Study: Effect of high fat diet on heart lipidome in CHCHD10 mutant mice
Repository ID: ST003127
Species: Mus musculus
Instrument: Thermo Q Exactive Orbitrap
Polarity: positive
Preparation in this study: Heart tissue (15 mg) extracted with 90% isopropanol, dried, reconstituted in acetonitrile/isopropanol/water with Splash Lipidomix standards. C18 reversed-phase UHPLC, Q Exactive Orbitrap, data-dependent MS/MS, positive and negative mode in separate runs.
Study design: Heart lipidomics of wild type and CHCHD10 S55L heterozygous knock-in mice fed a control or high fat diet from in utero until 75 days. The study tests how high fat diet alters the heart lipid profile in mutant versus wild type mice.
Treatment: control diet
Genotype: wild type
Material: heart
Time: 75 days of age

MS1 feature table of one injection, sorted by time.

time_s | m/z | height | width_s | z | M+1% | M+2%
1497 | 532.411 | 1.0e6 | 145 | - | - | -
1497 | 947.788 | 4.0e5 | 25 | - | - | -
1497 | 625.518 | 3.9e5 | 13 | - | - | -
1497 | 695.009 | 3.7e5 | 18 | - | - | -
1497 | 758.219 | 3.6e5 | 7 | - | - | -
1498 | 857.755 | 1.9e6 | 11 | 1 | 51 | 23
1498 | 1021.895 | 8.6e5 | 22 | - | - | -
1498 | 968.748 | 4.3e5 | 7 | - | - | -
1498 | 676.999 | 4.0e5 | 142 | - | - | -
1498 | 392.287 | 3.4e5 | 6 | - | - | -
1500 | 1013.849 | 1.0e6 | 11 | 1 | 58 | -
1500 | 920.769 | 6.7e5 | 7 | - | - | -
1500 | 383.366 | 6.1e5 | 6 | - | - | -
1500 | 1066.971 | 5.7e5 | 12 | 1 | 95 | -
1500 | 1052.953 | 5.3e5 | 12 | - | - | -
1500 | 903.742 | 5.1e5 | 12 | - | - | -
1500 | 1017.944 | 5.0e5 | 17 | - | - | -
1500 | 704.632 | 4.9e5 | 7 | - | - | -
1500 | 552.506 | 4.4e5 | 13 | - | - | -
1500 | 836.766 | 3.7e5 | 7 | 1 | 67 | -
1501 | 1034.908 | 4.3e6 | 20 | 1 | 78 | -
1501 | 987.832 | 2.1e6 | 12 | 1 | 61 | -
1501 | 943.806 | 7.4e5 | 12 | - | - | -
1501 | 717.635 | 4.8e5 | 6 | - | - | -
1501 | 891.776 | 4.6e5 | 12 | - | - | -
1501 | 865.761 | 4.3e5 | 12 | 1 | 70 | -
1501 | 853.723 | 4.1e5 | 11 | - | - | -
1501 | 1092.986 | 3.9e5 | 13 | - | - | -
1501 | 794.722 | 3.9e5 | 39 | - | - | -
1501 | 839.745 | 3.8e5 | 8 | - | - | -
1501 | 955.770 | 3.7e5 | 10 | - | - | -
1501 | 1039.866 | 3.5e5 | 19 | - | - | -
1501 | 1025.928 | 3.4e5 | 8 | - | - | -
1501 | 821.741 | 3.3e5 | 24 | - | - | -
1501 | 1064.955 | 3.2e5 | 10 | - | - | -
1501 | 922.827 | 3.2e5 | 11 | - | - | -
1501 | 896.811 | 3.1e5 | 10 | - | - | -
1501 | 929.755 | 3.1e5 | 14 | - | - | -
1501 | 895.806 | 2.9e5 | 13 | - | - | -
1501 | 823.794 | 2.4e5 | 6 | - | - | -
1502 | 671.572 | 2.3e6 | 8 | 1 | 41 | 15
1502 | 848.805 | 4.0e5 | 12 | - | - | -
1502 | 897.728 | 3.5e5 | 30 | - | - | -
1502 | 687.546 | 3.1e5 | 5 | - | - | -
1502 | 1014.889 | 2.9e5 | 7 | - | - | -
1502 | 634.539 | 2.8e5 | 41 | - | - | -
1502 | 386.377 | 2.7e5 | 6 | - | - | -
1502 | 1078.971 | 2.5e5 | 8 | - | - | -
1502 | 797.740 | 2.5e5 | 34 | - | - | -
1503 | 934.788 | 4.5e5 | 13 | - | - | -
1503 | 1181.040 | 4.1e5 | 8 | - | - | -
1503 | 1002.846 | 3.3e5 | 11 | - | - | -
1505 | 913.840 | 3.8e6 | 16 | - | - | -
1505 | 908.771 | 1.2e6 | 18 | - | - | -
1505 | 693.636 | 8.9e5 | 6 | 1 | 28 | -
1505 | 917.791 | 7.7e5 | 12 | - | - | -
1505 | 338.341 | 6.4e5 | 98 | - | - | -
1505 | 975.831 | 5.6e5 | 11 | - | - | -
1505 | 957.786 | 3.7e5 | 19 | - | - | -
1505 | 714.617 | 3.0e5 | 12 | - | - | -
1505 | 697.588 | 3.0e5 | 6 | - | - | -
1505 | 837.618 | 2.5e5 | 13 | - | - | -
1506 | 866.815 | 2.6e6 | 13 | 1 | 61 | 19
1506 | 1020.893 | 9.7e5 | 25 | - | - | -
1506 | 804.780 | 8.0e5 | 11 | 1 | 45 | -
1506 | 1061.927 | 7.6e5 | 16 | - | - | -
1506 | 808.774 | 7.4e5 | 7 | 1 | 55 | -
1506 | 1090.914 | 6.4e5 | 10 | 1 | 79 | 43
1506 | 769.555 | 3.4e5 | 19 | - | - | -
1506 | 1156.026 | 2.9e5 | 6 | - | - | -
1506 | 1000.833 | 2.8e5 | 8 | - | - | -
1507 | 856.744 | 5.5e5 | 14 | - | - | -
1507 | 718.648 | 4.0e5 | 8 | 1 | 60 | -
1507 | 415.211 | 3.0e5 | 18 | - | - | -
1507 | 680.480 | 2.9e5 | 11 | - | - | -
1507 | 877.729 | 2.7e5 | 7 | - | - | -
1507 | 1182.044 | 2.7e5 | 12 | - | - | -
1507 | 490.425 | 2.4e5 | 13 | - | - | -
1508 | 589.555 | 2.0e6 | 11 | 1 | 49 | -
1508 | 806.568 | 1.5e6 | 6 | 1 | 61 | 30
1508 | 1022.906 | 1.2e6 | 18 | 1 | 76 | -
1508 | 782.568 | 7.4e5 | 12 | 1 | 40 | -
1508 | 836.613 | 5.7e5 | 14 | - | - | -
1508 | 787.603 | 5.2e5 | 11 | - | - | -
1508 | 794.566 | 4.6e5 | 13 | 1 | 62 | -
1508 | 758.568 | 4.3e5 | 11 | - | - | -
1508 | 778.763 | 4.3e5 | 11 | - | - | -
1508 | 812.613 | 3.6e5 | 12 | - | - | -
1508 | 796.631 | 3.4e5 | 11 | - | - | -
1508 | 734.568 | 3.3e5 | 8 | - | - | -
1508 | 784.581 | 3.0e5 | 7 | - | - | -
1509 | 563.539 | 5.2e6 | 7 | 1 | 37 | -
1509 | 841.760 | 1.8e6 | 7 | 1 | 50 | -
1509 | 867.776 | 1.8e6 | 10 | 1 | 62 | 16
1509 | 1068.986 | 1.0e6 | 10 | 1 | 60 | -
1509 | 845.793 | 1.0e6 | 8 | 1 | 64 | -
1509 | 591.571 | 9.9e5 | 10 | 1 | 56 | -
1509 | 856.810 | 9.1e5 | 10 | - | - | -
1509 | 632.528 | 8.1e5 | 157 | 1 | 37 | -
1509 | 1060.924 | 8.1e5 | 17 | - | - | -
1509 | 857.814 | 8.0e5 | 8 | - | - | -
1509 | 793.556 | 5.6e5 | 17 | - | - | -
1509 | 835.603 | 5.4e5 | 19 | - | - | -
1509 | 946.915 | 5.0e5 | 7 | 1 | 71 | -
1509 | 871.810 | 4.0e5 | 8 | - | - | -
1509 | 872.812 | 3.8e5 | 11 | - | - | -
1509 | 787.668 | 3.5e5 | 8 | - | - | -
1509 | 790.536 | 3.2e5 | 17 | - | - | -
1509 | 610.184 | 2.9e5 | 125 | - | - | -
1509 | 777.561 | 2.6e5 | 10 | - | - | -
1511 | 1016.955 | 4.6e6 | 8 | 1 | 66 | 27
1511 | 1042.971 | 3.6e6 | 8 | 1 | 77 | 29
1511 | 990.885 | 2.9e6 | 8 | 1 | 75 | -
1511 | 537.523 | 2.7e6 | 7 | 1 | 40 | -
1511 | 1028.955 | 2.7e6 | 8 | 1 | 67 | -
1511 | 996.891 | 2.5e6 | 16 | 1 | 68 | -
1511 | 989.848 | 2.3e6 | 10 | - | - | -
1511 | 764.574 | 1.5e6 | 179 | - | - | -
1511 | 979.806 | 1.3e6 | 10 | 1 | 76 | 25
1511 | 659.596 | 1.0e6 | 7 | 1 | 48 | -
1511 | 893.792 | 1.0e6 | 10 | 1 | 48 | -
1511 | 819.776 | 9.6e5 | 7 | 1 | 68 | -
1511 | 1022.795 | 9.1e5 | 7 | 1 | 47 | -
1511 | 1048.809 | 7.1e5 | 10 | 1 | 49 | -
1511 | 1054.973 | 6.5e5 | 8 | 1 | 72 | -
1511 | 920.900 | 6.2e5 | 8 | 1 | 68 | -
1511 | 1016.899 | 5.9e5 | 7 | 1 | 92 | -
1511 | 606.553 | 4.7e5 | 11 | - | - | -
1511 | 1005.819 | 3.5e5 | 11 | 1 | 77 | -
1511 | 550.629 | 3.2e5 | 139 | - | - | -
1511 | 748.526 | 3.0e5 | 18 | - | - | -
1511 | 512.415 | 2.7e5 | 13 | - | - | -
1511 | 927.740 | 2.7e5 | 12 | - | - | -
1511 | 995.837 | 2.5e5 | 8 | - | - | -
1512 | 1002.940 | 3.0e6 | 10 | 1 | 81 | 28
1512 | 914.852 | 2.9e6 | 19 | 1 | 88 | -
1512 | 810.789 | 2.8e6 | 7 | 1 | 53 | 14
1512 | 953.791 | 1.3e6 | 10 | 1 | 71 | 30
1512 | 633.581 | 1.3e6 | 8 | 1 | 60 | 8
1512 | 565.554 | 9.3e5 | 8 | 1 | 43 | -
1512 | 921.774 | 3.5e5 | 33 | - | - | -
1512 | 698.254 | 2.8e5 | 10 | - | - | -
1512 | 617.586 | 2.7e5 | 10 | - | - | -
1512 | 1102.921 | 2.6e5 | 6 | - | - | -
1512 | 1071.944 | 2.4e5 | 7 | - | - | -
1513 | 964.872 | 5.3e6 | 8 | 1 | 79 | -
1513 | 969.822 | 7.2e5 | 8 | 1 | 68 | -
1513 | 870.827 | 3.9e5 | 12 | - | - | -
1513 | 996.781 | 3.7e5 | 8 | - | - | -
1513 | 919.808 | 3.6e5 | 22 | - | - | -
1513 | 793.762 | 2.4e5 | 6 | - | - | -
1514 | 911.801 | 4.3e6 | 10 | 1 | 56 | 21
1514 | 990.937 | 2.1e6 | 10 | 1 | 55 | 21
1514 | 976.924 | 1.5e6 | 10 | 1 | 63 | 23
1514 | 990.848 | 7.5e5 | 12 | - | - | -
1514 | 927.776 | 5.4e5 | 8 | 1 | 89 | -
1514 | 995.777 | 2.4e5 | 7 | - | - | -
1515 | 992.898 | 1.7e6 | 13 | - | - | -
1515 | 885.787 | 9.7e5 | 7 | 1 | 69 | 38
1515 | 607.565 | 5.8e5 | 11 | 1 | 40 | -
1515 | 661.952 | 5.2e5 | 144 | - | - | -
1515 | 951.911 | 2.8e5 | 5 | - | - | -
1515 | 751.563 | 2.6e5 | 146 | - | - | -
1515 | 313.273 | 2.5e5 | 10 | - | - | -
1515 | 1095.002 | 2.5e5 | 11 | - | - | -
1515 | 678.000 | 2.5e5 | 81 | - | - | -
1517 | 1036.923 | 3.9e6 | 13 | 1 | 65 | -
1517 | 818.795 | 4.9e5 | 10 | 1 | 46 | -
1517 | 792.779 | 4.0e5 | 8 | - | - | -
1517 | 738.058 | 3.9e5 | 143 | - | - | -
1517 | 844.811 | 3.9e5 | 11 | - | - | -
1517 | 736.062 | 3.7e5 | 139 | - | - | -
1517 | 965.926 | 3.1e5 | 8 | - | - | -
1517 | 1048.923 | 3.0e5 | 19 | 1 | 74 | -
1517 | 468.390 | 2.6e5 | 135 | - | - | -
1518 | 1015.864 | 6.4e5 | 13 | 1 | 55 | -
1518 | 934.788 | 2.8e5 | 12 | - | - | -
1519 | 966.884 | 5.0e6 | 11 | 1 | 68 | -
1519 | 998.908 | 2.0e6 | 13 | 1 | 78 | -
1519 | 1127.060 | 1.6e6 | 8 | 1 | 92 | 47
1519 | 971.837 | 6.7e5 | 11 | 1 | 53 | -
1519 | 850.820 | 3.7e5 | 11 | 1 | 73 | -
1520 | 940.868 | 3.8e6 | 16 | 1 | 74 | -
1520 | 1062.939 | 8.6e5 | 18 | - | - | -
1520 | 482.405 | 4.2e5 | 143 | - | - | -
1520 | 1183.056 | 3.5e5 | 12 | 1 | 95 | -
1520 | 1157.041 | 3.1e5 | 10 | 1 | 92 | -
1520 | 877.726 | 2.9e5 | 19 | 1 | 74 | -
1520 | 1003.862 | 2.7e5 | 11 | - | - | -
1520 | 967.806 | 2.7e5 | 5 | - | - | -
1520 | 438.379 | 2.5e5 | 131 | - | - | -
1521 | 895.852 | 8.7e5 | 12 | 1 | 77 | 39
1521 | 906.759 | 8.4e5 | 34 | - | - | -
1521 | 945.821 | 5.0e5 | 12 | 1 | 73 | -
1521 | 929.760 | 2.8e5 | 17 | - | - | -
1523 | 920.863 | 5.4e6 | 10 | 1 | 65 | 32
1523 | 675.677 | 2.3e6 | 6 | 1 | 48 | -
1523 | 1026.993 | 7.2e5 | 7 | 1 | 63 | -
1523 | 750.559 | 4.7e5 | 161 | - | - | -
1523 | 834.753 | 3.7e5 | 35 | - | - | -
1523 | 884.774 | 2.9e5 | 17 | - | - | -
1523 | 570.457 | 2.6e5 | 140 | - | - | -
1524 | 680.633 | 9.1e5 | 6 | 1 | 56 | -
1524 | 668.634 | 7.2e5 | 6 | 1 | 50 | -
1524 | 673.588 | 4.1e5 | 6 | - | - | -
1524 | 618.513 | 3.3e5 | 144 | - | - | -
1524 | 645.617 | 3.1e5 | 10 | - | - | -
1524 | 526.431 | 2.7e5 | 133 | - | - | -
1525 | 942.883 | 3.0e6 | 12 | 1 | 63 | -
1525 | 858.826 | 2.2e6 | 8 | 1 | 64 | 21
1525 | 806.795 | 9.3e5 | 8 | 1 | 64 | -
1525 | 1056.987 | 7.1e5 | 13 | 1 | 75 | -
1525 | 388.342 | 6.7e5 | 176 | - | - | -
1525 | 1063.943 | 6.1e5 | 17 | - | - | -
1525 | 947.838 | 4.0e5 | 16 | - | - | -
1525 | 863.784 | 3.7e5 | 12 | 1 | 71 | -
1525 | 1050.935 | 2.6e5 | 16 | 1 | 100 | -
1525 | 873.825 | 2.6e5 | 6 | 1 | 80 | -
1526 | 1012.924 | 5.9e6 | 12 | 1 | 80 | -
1526 | 991.864 | 2.9e6 | 12 | 1 | 58 | 19
1526 | 832.810 | 2.7e6 | 7 | 1 | 61 | 18
1526 | 1071.001 | 1.1e6 | 12 | 1 | 74 | 29
1526 | 921.823 | 1.0e6 | 10 | 1 | 44 | -
1526 | 1018.915 | 8.7e5 | 11 | 1 | 69 | -
1526 | 1024.922 | 8.0e5 | 16 | 1 | 88 | -
1526 | 619.602 | 7.5e5 | 10 | 1 | 46 | -
1526 | 1017.879 | 5.8e5 | 15 | - | - | -
1526 | 837.768 | 5.7e5 | 10 | 1 | 40 | -
1526 | 899.842 | 3.8e5 | 7 | - | - | -
1526 | 664.946 | 3.4e5 | 141 | - | - | -
1526 | 1069.029 | 3.3e5 | 7 | 1 | 60 | -
1526 | 780.780 | 3.1e5 | 12 | 1 | 45 | -
1526 | 735.062 | 2.8e5 | 139 | - | - | -
1526 | 974.947 | 2.7e5 | 7 | 1 | 67 | -
1527 | 591.570 | 2.1e6 | 8 | 1 | 45 | -
1527 | 869.792 | 1.4e6 | 10 | 1 | 66 | 20
1527 | 895.808 | 1.2e6 | 11 | 1 | 54 | 12
1527 | 737.057 | 6.9e5 | 146 | - | - | -
1527 | 617.586 | 5.3e5 | 11 | 1 | 45 | -
1527 | 847.808 | 4.5e5 | 5 | 1 | 79 | -
1527 | 1007.838 | 4.4e5 | 11 | 1 | 66 | 38
1527 | 739.056 | 2.6e5 | 139 | 1 | 44 | -
1529 | 965.849 | 3.8e6 | 8 | 1 | 54 | 18
1529 | 565.555 | 1.8e6 | 8 | 1 | 42 | 9
1529 | 1044.986 | 1.6e6 | 10 | 1 | 66 | 25
1529 | 1030.971 | 1.0e6 | 15 | 1 | 62 | 26
1529 | 948.932 | 3.8e5 | 6 | 1 | 67 | -
1529 | 1050.829 | 3.3e5 | 8 | - | - | -
1529 | 1097.015 | 2.6e5 | 18 | 1 | 84 | -
1530 | 838.821 | 2.5e6 | 8 | 1 | 65 | 18
1530 | 993.905 | 1.3e6 | 22 | - | - | -
1530 | 843.776 | 7.3e5 | 8 | 1 | 48 | -
1530 | 661.612 | 3.0e5 | 7 | - | - | -
1530 | 997.852 | 2.8e5 | 17 | 1 | 60 | -
1531 | 939.833 | 1.8e6 | 8 | 1 | 60 | 21
1531 | 662.948 | 9.5e5 | 147 | - | - | -
1531 | 1018.968 | 6.7e5 | 11 | 1 | 72 | 32
1531 | 593.586 | 5.6e5 | 8 | 1 | 50 | -
1531 | 981.823 | 5.3e5 | 10 | 1 | 75 | -
1532 | 908.864 | 3.9e6 | 9 | 1 | 60 | 45
1532 | 884.842 | 8.0e5 | 21 | 1 | 68 | -
1532 | 1064.954 | 7.0e5 | 13 | 1 | 83 | -
1532 | 846.827 | 6.9e5 | 13 | 1 | 55 | 16
1532 | 872.840 | 5.7e5 | 12 | 1 | 57 | -
1532 | 1020.931 | 5.4e5 | 17 | 1 | 74 | -
1532 | 660.953 | 4.8e5 | 141 | - | - | -
1532 | 1005.959 | 3.7e5 | 10 | 1 | 42 | -
1532 | 529.440 | 3.6e5 | 133 | - | - | -
1532 | 915.816 | 2.9e5 | 16 | - | - | -
1534 | 968.900 | 2.1e6 | 16 | 1 | 58 | -
1534 | 820.810 | 4.3e5 | 10 | 1 | 47 | -
1534 | 913.816 | 3.3e5 | 7 | - | - | -
1535 | 1000.924 | 2.3e6 | 13 | 1 | 73 | -
1535 | 1038.939 | 1.7e6 | 17 | 1 | 69 | -
1535 | 912.856 | 6.2e5 | 9 | 1 | 74 | -
1535 | 1026.938 | 5.4e5 | 17 | 1 | 75 | -
1535 | 973.852 | 3.0e5 | 13 | - | - | -
1535 | 898.854 | 2.6e5 | 22 | 1 | 64 | -
1536 | 994.915 | 1.4e6 | 15 | 1 | 77 | -
1536 | 501.409 | 3.0e5 | 130 | - | - | -
1537 | 974.909 | 4.3e6 | 12 | 1 | 68 | 26
1537 | 663.949 | 4.6e5 | 157 | - | - | -
1537 | 878.854 | 3.1e5 | 9 | 1 | 58 | -
1540 | 948.894 | 2.6e6 | 12 | 1 | 62 | 27
1540 | 923.883 | 5.4e5 | 13 | - | - | -
1540 | 924.875 | 4.3e5 | 15 | 1 | 64 | -
1541 | 515.425 | 3.9e5 | 128 | - | - | -
1542 | 970.915 | 1.4e6 | 11 | 1 | 65 | -
1542 | 886.859 | 9.0e5 | 11 | 1 | 66 | -
1543 | 1014.941 | 5.9e6 | 11 | 1 | 72 | 29
1543 | 860.842 | 1.9e6 | 11 | 1 | 60 | 18
1543 | 1040.954 | 1.0e6 | 20 | 1 | 76 | -
1543 | 1019.896 | 6.7e5 | 11 | 1 | 52 | -
1543 | 645.618 | 4.8e5 | 10 | 1 | 49 | -
1543 | 865.798 | 3.6e5 | 11 | 1 | 58 | -
1543 | 1002.981 | 2.5e5 | 7 | 1 | 66 | -
1545 | 918.884 | 4.8e6 | 11 | 1 | 70 | 24
1545 | 944.900 | 2.7e6 | 10 | 1 | 74 | 23
1545 | 834.827 | 2.6e6 | 9 | 1 | 60 | 17
1545 | 839.782 | 4.6e5 | 9 | 1 | 55 | -
1546 | 619.602 | 1.2e6 | 10 | 1 | 47 | 16
1546 | 923.839 | 9.6e5 | 10 | 1 | 55 | 16
1546 | 1073.019 | 5.2e5 | 11 | 1 | 66 | 25
1546 | 949.855 | 4.6e5 | 11 | 1 | 54 | -
1547 | 892.868 | 4.6e6 | 9 | 1 | 66 | 22
1547 | 993.881 | 1.3e6 | 11 | 1 | 55 | 21
1547 | 897.823 | 1.0e6 | 9 | 1 | 61 | 22
1547 | 808.811 | 8.6e5 | 9 | 1 | 73 | 19
1547 | 1059.003 | 3.1e5 | 18 | 1 | 73 | 31
1547 | 976.964 | 2.8e5 | 7 | 1 | 52 | -
1547 | 875.843 | 2.6e5 | 5 | 1 | 65 | -
1549 | 962.910 | 5.6e6 | 10 | 1 | 68 | 29
1549 | 866.853 | 1.5e6 | 9 | 1 | 61 | 22
1549 | 593.586 | 9.4e5 | 10 | 1 | 41 | 10
1549 | 967.865 | 7.7e5 | 9 | 1 | 53 | 28
1549 | 874.855 | 5.2e5 | 12 | 1 | 54 | 32
1551 | 937.899 | 9.4e5 | 15 | 1 | 77 | 47
1551 | 871.808 | 4.3e5 | 9 | 1 | 60 | -
1551 | 912.875 | 3.9e5 | 15 | 1 | 65 | -
1551 | 1066.971 | 3.7e5 | 17 | 1 | 75 | -
1551 | 1022.948 | 3.5e5 | 16 | - | - | -
1551 | 822.827 | 2.6e5 | 15 | - | - | -
1552 | 806.569 | 9.4e5 | 5 | 1 | 51 | -
1552 | 996.932 | 6.6e5 | 15 | 1 | 69 | -
1552 | 1028.956 | 5.9e5 | 15 | 1 | 76 | -
1552 | 782.570 | 4.8e5 | 5 | 1 | 52 | -
1554 | 848.842 | 6.6e5 | 15 | 1 | 62 | 21
1554 | 951.915 | 3.9e5 | 15 | 1 | 56 | -
1556 | 1002.941 | 1.4e6 | 12 | 1 | 75 | 28
1556 | 1023.951 | 2.5e5 | 16 | - | - | -
1558 | 976.926 | 9.6e5 | 14 | 1 | 66 | 30
1562 | 1042.973 | 1.2e6 | 14 | 1 | 75 | 33
1562 | 888.875 | 7.5e5 | 12 | 1 | 64 | 18
1562 | 998.946 | 2.6e5 | 27 | 1 | 65 | -
1562 | 914.892 | 2.5e5 | 15 | 1 | 76 | -
1563 | 972.932 | 8.9e5 | 12 | 1 | 74 | 24
1564 | 946.916 | 2.1e6 | 10 | 1 | 68 | 23
1564 | 951.871 | 4.6e5 | 10 | 1 | 54 | 17
1564 | 1068.988 | 2.9e5 | 14 | 1 | 80 | -
1566 | 1016.958 | 3.0e6 | 10 | 1 | 74 | 29
1566 | 862.859 | 1.3e6 | 10 | 1 | 63 | 20
1566 | 647.634 | 4.1e5 | 10 | 1 | 49 | 14
1566 | 867.814 | 2.8e5 | 11 | 1 | 50 | -
1567 | 920.900 | 2.1e6 | 9 | 1 | 65 | 22
1567 | 925.856 | 5.1e5 | 9 | 1 | 57 | 22
1567 | 1021.913 | 3.8e5 | 10 | 1 | 60 | -
1568 | 836.843 | 5.9e5 | 10 | 1 | 61 | 19
1568 | 806.569 | 5.5e5 | 7 | - | - | -
1568 | 876.871 | 2.8e5 | 16 | 1 | 63 | 27
1568 | 830.569 | 2.6e5 | 6 | - | - | -
1569 | 990.942 | 1.7e6 | 10 | 1 | 68 | 29
1569 | 621.618 | 2.7e5 | 10 | 1 | 47 | -
1571 | 894.885 | 5.7e5 | 10 | 1 | 69 | 23
1574 | 1030.973 | 4.4e5 | 13 | 1 | 73 | 34
1579 | 1004.957 | 3.2e5 | 16 | 1 | 73 | 31
1583 | 806.570 | 6.7e5 | 5 | 1 | 53 | -
1583 | 782.571 | 3.3e5 | 5 | - | - | -
1583 | 830.569 | 3.0e5 | 10 | - | - | -
1584 | 890.891 | 5.5e5 | 13 | 1 | 63 | 19
1584 | 974.948 | 5.1e5 | 11 | 1 | 79 | 23
1584 | 1097.021 | 4.2e5 | 11 | 1 | 78 | 33
1584 | 1071.005 | 3.7e5 | 13 | 1 | 78 | 35
1586 | 1044.990 | 6.9e5 | 11 | 1 | 78 | 30
1587 | 1123.039 | 5.7e5 | 10 | 1 | 82 | 36
1588 | 948.932 | 4.9e5 | 10 | 1 | 67 | 23
1588 | 806.570 | 4.6e5 | 5 | - | - | -
1591 | 1018.973 | 4.4e5 | 13 | 1 | 72 | 32
1594 | 806.570 | 5.5e5 | 5 | 1 | 48 | -
1596 | 1111.037 | 2.5e5 | 10 | 1 | 76 | 41
1608 | 1125.053 | 1.3e6 | 9 | 1 | 86 | 35
1608 | 1099.037 | 5.3e5 | 11 | 1 | 74 | 32
1608 | 1073.021 | 3.1e5 | 10 | 1 | 78 | 29
1609 | 1151.069 | 6.6e5 | 10 | 1 | 89 | 37
1620 | 1139.068 | 2.6e5 | 11 | 1 | 82 | 35
1631 | 1127.068 | 8.2e5 | 13 | 1 | 82 | 36
1632 | 1153.084 | 1.0e6 | 10 | 1 | 84 | 39
1632 | 1101.052 | 3.7e5 | 10 | 1 | 82 | 32
1633 | 1179.100 | 2.8e5 | 11 | 1 | 106 | 46
1642 | 365.106 | 3.3e5 | 12 | 1 | 14 | -
1643 | 553.390 | 4.8e5 | 88 | 1 | 34 | -
1645 | 907.772 | 4.0e5 | 6 | 1 | 54 | -
1645 | 905.757 | 4.0e5 | 6 | 1 | 50 | -
1645 | 881.757 | 3.7e5 | 7 | 1 | 61 | 25
1645 | 879.741 | 3.1e5 | 6 | 1 | 65 | -
1645 | 447.904 | 2.6e5 | 11 | - | - | -
1646 | 430.914 | 8.2e5 | 10 | 1 | 7 | -
1646 | 498.901 | 6.1e5 | 7 | - | - | -
1646 | 362.926 | 5.9e5 | 10 | - | - | -
1646 | 702.864 | 5.8e5 | 7 | - | - | -
1646 | 566.889 | 4.9e5 | 6 | - | - | -
1646 | 634.876 | 4.1e5 | 6 | - | - | -
1646 | 838.838 | 3.2e5 | 7 | - | - | -
1646 | 569.364 | 2.4e5 | 7 | 1 | 29 | -
1647 | 393.297 | 5.6e5 | 14 | 1 | 28 | -
1647 | 770.851 | 3.4e5 | 7 | - | - | -
1647 | 497.480 | 3.4e5 | 7 | 2 | 73 | -
1647 | 395.411 | 3.0e5 | 7 | 1 | 24 | -
1647 | 331.989 | 2.7e5 | 9 | 3 | 69 | -
1648 | 608.877 | 3.7e5 | 10 | - | - | -
1650 | 921.730 | 5.8e5 | 11 | 1 | 62 | -
